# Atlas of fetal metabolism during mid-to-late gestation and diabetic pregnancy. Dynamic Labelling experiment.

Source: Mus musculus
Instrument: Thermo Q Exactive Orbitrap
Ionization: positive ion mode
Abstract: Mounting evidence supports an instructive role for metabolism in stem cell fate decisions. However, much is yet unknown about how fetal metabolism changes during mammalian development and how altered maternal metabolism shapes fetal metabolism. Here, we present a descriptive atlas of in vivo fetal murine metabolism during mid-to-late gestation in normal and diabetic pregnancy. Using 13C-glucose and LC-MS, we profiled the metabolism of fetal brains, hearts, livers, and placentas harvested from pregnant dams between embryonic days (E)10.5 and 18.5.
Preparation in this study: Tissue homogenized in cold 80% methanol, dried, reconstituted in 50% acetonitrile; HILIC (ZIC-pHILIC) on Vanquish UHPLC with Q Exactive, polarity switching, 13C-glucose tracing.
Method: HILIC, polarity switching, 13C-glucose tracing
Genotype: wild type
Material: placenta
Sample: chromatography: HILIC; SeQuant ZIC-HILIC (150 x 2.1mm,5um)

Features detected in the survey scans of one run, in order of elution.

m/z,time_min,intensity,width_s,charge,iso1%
280.9608,10.64,2.7e4,23,1,27
252.9709,10.64,2.3e4,16,-,-
210.0604,10.64,2.1e4,16,-,-
219.0291,10.64,2.0e4,13,-,-
154.9687,10.64,1.9e4,20,-,-
451.0050,10.64,1.9e4,13,-,-
328.0559,10.64,1.8e4,13,-,-
147.0283,10.64,1.5e4,16,-,-
309.1642,10.64,1.4e4,44,-,-
205.1542,10.64,1.3e4,16,-,-
472.9871,10.64,1.3e4,13,-,-
193.0338,10.64,1.2e4,16,-,-
356.9553,10.64,1.2e4,16,-,-
448.0841,10.64,1.1e4,13,-,-
274.9528,10.64,1.0e4,16,-,-
320.9529,10.64,9.5e3,20,-,-
132.9868,10.64,9.0e3,13,-,-
234.0885,10.64,8.0e3,41,-,-
289.9793,10.64,7.4e3,13,-,-
505.9713,10.64,7.2e3,13,-,-
315.0783,10.64,7.1e3,13,-,-
335.1561,10.64,5.3e3,160,-,-
296.9346,10.64,4.1e3,13,-,-
124.0868,10.64,3.3e3,105,-,-
225.1225,10.64,3.2e3,37,-,-
171.1200,10.64,3.1e3,37,-,-
138.0658,10.64,2.8e3,85,-,-
483.9895,10.70,2.7e4,16,-,-
236.0804,10.70,6.4e3,51,-,-
155.9720,10.70,4.6e3,13,-,-
212.1268,10.70,4.6e3,116,-,-
231.1333,10.70,3.5e3,37,-,-
206.0888,10.70,3.5e3,164,-,-
262.1231,10.70,3.1e3,23,-,-
133.0856,10.70,3.1e3,47,-,-
539.1603,10.75,8.4e3,13,-,-
121.0646,10.75,3.6e3,20,-,-
118.0684,10.75,3.5e3,164,-,-
172.1690,10.75,2.9e3,68,-,-
109.0761,10.81,8.4e4,23,1,7
371.6028,10.81,6.6e4,17,2,34
742.1982,10.81,4.2e4,17,1,33
328.0735,10.81,3.2e4,17,-,-
341.0018,10.81,2.5e4,20,-,-
362.9835,10.81,2.4e4,17,1,20
306.0917,10.81,2.0e4,17,-,-
326.0013,10.81,1.7e4,13,-,-
384.9653,10.81,1.6e4,20,-,-
329.0115,10.81,1.4e4,13,-,-
263.0862,10.81,1.4e4,13,-,-
148.0599,10.81,1.2e4,23,-,-
406.9471,10.81,1.1e4,20,-,-
421.1714,10.81,5.2e3,160,-,-
262.1424,10.81,3.0e3,30,-,-
72.0448,10.81,2.9e3,164,-,-
187.0960,10.81,2.4e3,37,-,-
322.9913,10.86,7.6e4,17,1,17
186.1595,10.86,1.3e4,30,-,-
617.1040,10.86,1.1e4,24,-,-
988.6421,10.86,6.7e3,24,-,-
365.9935,10.86,4.9e3,13,-,-
97.0762,10.86,4.4e3,92,-,-
269.9753,10.86,3.9e3,13,-,-
168.9891,10.86,3.0e3,13,-,-
266.9654,10.92,1.9e4,27,-,-
988.5830,10.92,9.1e3,20,-,-
988.7607,10.92,8.3e3,17,-,-
933.9386,10.92,6.4e3,13,-,-
246.9208,10.92,4.7e3,160,-,-
203.1382,10.92,4.2e3,13,-,-
310.9289,10.92,4.0e3,24,-,-
195.1375,10.92,2.6e3,37,-,-
988.6980,10.98,1.6e4,17,-,-
288.9472,10.98,5.6e3,27,-,-
284.8875,10.98,4.8e3,109,-,-
262.9058,10.98,3.4e3,75,-,-
157.1219,10.98,3.1e3,123,-,-
227.1998,10.98,2.9e3,44,-,-
161.1280,11.03,1.1e4,47,-,-
346.8795,11.03,4.8e3,113,-,-
141.0654,11.03,3.7e3,113,-,-
120.0807,11.03,2.9e3,74,-,-
96.0446,11.03,2.8e3,24,-,-
204.1469,11.09,1.9e4,20,-,-
112.1088,11.09,1.3e4,103,-,-
158.1283,11.09,9.7e3,17,-,-
280.2623,11.09,3.7e3,79,-,-
283.2814,11.09,2.9e3,17,-,-
242.8775,11.15,4.8e3,116,-,-
115.1229,11.15,4.5e3,147,-,-
445.1174,11.15,2.9e3,20,-,-
265.9172,11.15,2.6e3,20,-,-
112.1082,11.20,1.1e4,187,-,-
218.1492,11.20,4.3e3,17,-,-
326.8798,11.20,2.6e3,27,-,-
115.0865,11.26,6.0e4,14,1,7
301.1511,11.26,2.3e4,20,-,-
250.0372,11.26,1.1e4,24,-,-
122.0266,11.26,7.4e3,27,-,-
444.2681,11.26,6.1e3,27,-,-
